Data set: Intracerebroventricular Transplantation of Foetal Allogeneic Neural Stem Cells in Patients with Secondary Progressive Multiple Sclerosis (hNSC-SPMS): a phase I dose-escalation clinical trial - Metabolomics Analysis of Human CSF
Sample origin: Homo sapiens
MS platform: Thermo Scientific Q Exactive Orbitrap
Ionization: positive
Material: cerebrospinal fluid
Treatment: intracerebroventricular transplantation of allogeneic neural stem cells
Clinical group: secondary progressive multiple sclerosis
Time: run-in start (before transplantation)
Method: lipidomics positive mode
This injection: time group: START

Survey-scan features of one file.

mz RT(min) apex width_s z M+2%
948.983 0.38 1.8e5 8 - -
582.995 0.38 1.7e5 8 - -
390.937 0.38 1.6e5 5 - -
418.989 0.38 1.6e5 10 - -
808.939 0.38 1.5e5 6 - -
415.052 0.38 1.5e5 6 - -
184.977 0.38 1.3e5 5 - -
664.998 0.38 1.2e5 8 - -
191.077 0.40 1.9e5 9 - -
304.962 0.40 1.0e5 6 - -
413.266 0.40 1.0e5 20 - -
361.036 0.40 1.0e5 5 - -
323.146 0.42 2.1e5 6 - -
441.224 0.42 1.9e5 10 1 -
341.034 0.42 1.7e5 5 - -
287.017 0.42 1.7e5 6 - -
175.119 0.42 1.4e5 15 - -
352.968 0.42 1.2e5 22 - -
286.996 0.42 1.0e5 33 - -
397.141 0.42 8.6e4 5 - -
379.130 0.42 7.5e4 8 - -
204.993 0.42 6.9e4 17 - -
483.272 0.42 5.6e4 6 - -
302.974 0.42 5.4e4 41 - -
650.124 0.44 5.0e4 13 - -
282.203 0.47 8.1e4 6 - -
427.068 0.47 6.8e4 9 - -
821.024 0.47 6.2e4 9 - -
651.122 0.47 5.4e4 8 - -
183.012 0.47 4.8e4 44 - -
762.982 0.47 4.3e4 12 - -
228.983 0.47 3.5e4 12 - -
696.956 0.47 3.5e4 10 - -
556.995 0.47 3.0e4 9 - -
297.006 0.47 2.8e4 14 - -
575.016 0.49 2.2e5 18 1 21
426.987 0.49 1.9e5 29 - -
519.196 0.49 1.8e5 4 - -
397.201 0.49 1.3e5 5 - -
739.021 0.49 1.1e5 14 1 -
295.117 0.49 1.1e5 5 - -
135.080 0.49 9.2e4 5 - -
516.974 0.49 7.0e4 18 - -
261.109 0.49 7.0e4 8 - -
754.998 0.49 6.6e4 6 - -
598.977 0.49 6.5e4 17 - -
440.203 0.49 5.6e4 5 - -
844.984 0.49 5.2e4 6 - -
903.026 0.49 4.8e4 8 - -
488.300 0.49 4.7e4 6 - -
507.095 0.49 3.7e4 15 - -
288.030 0.49 3.0e4 27 - -
837.001 0.49 2.9e4 9 - -
147.113 0.49 2.9e4 15 - -
657.018 0.51 1.7e5 15 1 17
590.993 0.51 1.3e5 18 1 -
672.995 0.51 9.1e4 13 - -
680.979 0.51 6.2e4 9 - -
360.958 0.51 5.4e4 33 - -
617.005 0.51 4.7e4 13 - -
279.051 0.51 3.9e4 6 - -
321.085 0.51 3.4e4 6 - -
527.961 0.51 2.8e4 13 - -
508.990 0.53 2.3e5 20 1 -
365.277 0.53 1.3e5 5 - -
206.027 0.53 9.0e4 45 - -
343.295 0.53 5.4e4 5 - -
335.125 0.53 5.0e4 24 - -
381.251 0.53 5.0e4 5 - -
353.070 0.55 1.3e5 8 - -
363.955 0.55 5.0e4 19 - -
370.995 0.57 4.8e4 19 - -
228.269 0.57 4.2e4 9 - -
427.991 0.57 1.9e4 12 - -
288.992 0.59 1.3e5 31 - -
222.005 0.59 6.8e4 45 - -
281.952 0.59 4.4e4 44 - -
154.120 0.59 2.2e4 14 - -
280.954 0.59 2.2e4 10 - -
290.990 0.59 2.1e4 10 - -
452.998 0.61 7.9e4 17 - -
535.002 0.61 5.9e4 14 - -
241.036 0.61 5.9e4 49 - -
415.151 0.61 4.9e4 12 - -
489.071 0.61 2.9e4 7 - -
225.148 0.61 2.9e4 8 - -
148.133 0.61 1.5e4 10 - -
355.028 0.64 1.4e5 9 1 25
340.054 0.64 1.1e5 9 - -
198.989 0.64 4.7e4 44 - -
505.198 0.64 4.6e4 16 - -
435.055 0.64 4.1e4 5 - -
358.066 0.64 3.3e4 9 - -
374.080 0.64 2.2e4 5 - -
411.272 0.64 2.1e4 8 - -
391.091 0.66 4.1e4 8 - -
487.280 0.66 2.9e4 7 - -
367.245 0.66 2.9e4 34 - -
423.075 0.66 2.3e4 5 - -
206.989 0.66 2.2e4 31 - -
289.993 0.66 2.0e4 8 - -
309.206 0.68 1.9e5 5 - -
345.047 0.68 1.3e5 6 1 22
339.042 0.68 1.0e5 8 - -
279.030 0.68 8.8e4 8 - -
407.101 0.68 5.8e4 5 - -
269.138 0.68 5.1e4 9 - -
367.029 0.68 5.1e4 6 - -
361.024 0.68 5.1e4 8 - -
301.164 0.68 5.0e4 12 - -
385.119 0.68 4.9e4 8 - -
301.012 0.68 4.9e4 7 - -
331.188 0.68 4.6e4 12 - -
287.035 0.68 4.2e4 8 - -
449.031 0.68 3.4e4 8 - -
345.059 0.68 3.1e4 7 - -
369.262 0.68 2.9e4 18 - -
324.150 0.68 2.0e4 5 - -
218.107 0.68 1.7e4 9 - -
255.123 0.70 3.3e4 6 - -
326.064 0.70 3.3e4 9 - -
221.117 0.70 3.3e4 9 - -
595.010 0.72 2.0e4 22 - -
230.000 0.74 1.8e5 8 - -
343.089 0.74 6.0e4 8 - -
268.089 0.74 4.7e4 8 - -
165.001 0.74 2.6e4 9 - -
191.092 0.74 2.4e4 17 - -
157.097 0.74 2.0e4 36 - -
368.999 0.74 1.9e4 19 - -
271.048 0.77 2.4e5 8 - -
249.058 0.77 2.2e5 5 - -
333.119 0.77 2.2e5 6 - -
266.069 0.77 2.1e5 8 - -
284.121 0.77 2.0e5 8 - -
229.019 0.77 1.9e5 8 - -
397.083 0.77 1.8e5 6 1 26
250.056 0.77 1.8e5 8 - -
251.037 0.77 1.7e5 8 - -
285.117 0.77 1.7e5 8 - -
329.126 0.77 1.6e5 9 - -
331.106 0.77 1.5e5 9 - -
334.116 0.77 1.3e5 6 - -
209.011 0.77 1.3e5 8 - -
137.719 0.77 1.2e5 6 - -
338.108 0.77 1.2e5 8 - -
252.035 0.77 1.2e5 8 - -
230.981 0.77 1.2e5 8 - -
210.991 0.77 1.1e5 8 - -
230.998 0.77 1.0e5 8 - -
266.087 0.77 1.0e5 6 - -
302.057 0.77 1.0e5 9 - -
375.030 0.77 9.7e4 5 - -
265.089 0.77 9.5e4 8 - -
253.016 0.77 9.4e4 8 - -
286.099 0.77 8.6e4 6 - -
253.996 0.77 8.6e4 8 - -
287.097 0.77 7.4e4 9 - -
359.119 0.77 7.1e4 8 - -
208.031 0.77 6.8e4 9 - -
192.980 0.77 6.5e4 6 - -
419.065 0.77 6.3e4 6 - -
288.078 0.77 6.3e4 5 - -
254.014 0.77 6.3e4 9 - -
284.029 0.77 6.1e4 6 - -
206.077 0.77 5.8e4 56 - -
270.068 0.77 5.5e4 8 - -
289.076 0.77 5.1e4 10 - -
247.012 0.77 5.1e4 5 - -
209.029 0.77 5.0e4 5 - -
441.047 0.77 4.9e4 6 - -
271.065 0.77 4.7e4 8 - -
413.061 0.77 4.6e4 6 - -
179.877 0.77 4.3e4 6 - -
357.139 0.77 4.1e4 5 - -
308.116 0.77 3.6e4 6 - -
441.060 0.77 3.6e4 5 - -
291.194 0.77 2.5e4 21 - -
568.999 0.77 2.2e4 30 - -
220.971 0.77 1.9e4 36 - -
513.006 0.79 3.1e4 36 - -
448.117 0.79 2.9e4 43 - -
211.144 0.79 2.8e4 40 - -
553.021 0.79 2.5e4 28 - -
494.173 0.79 2.1e4 32 - -
130.159 0.79 1.9e4 36 - -
185.059 0.79 1.8e4 27 - -
397.201 0.81 1.8e5 8 1 -
295.117 0.81 1.5e5 6 - -
846.441 0.81 1.1e5 5 - -
519.197 0.81 9.8e4 6 1 -
135.080 0.81 9.6e4 8 - -
166.052 0.81 8.7e4 76 - -
516.332 0.81 7.3e4 8 - -
529.291 0.81 7.2e4 8 - -
180.978 0.81 7.0e4 65 - -
504.296 0.81 6.5e4 5 - -
455.253 0.81 6.3e4 5 - -
227.106 0.81 5.7e4 76 - -
490.280 0.81 5.7e4 10 - -
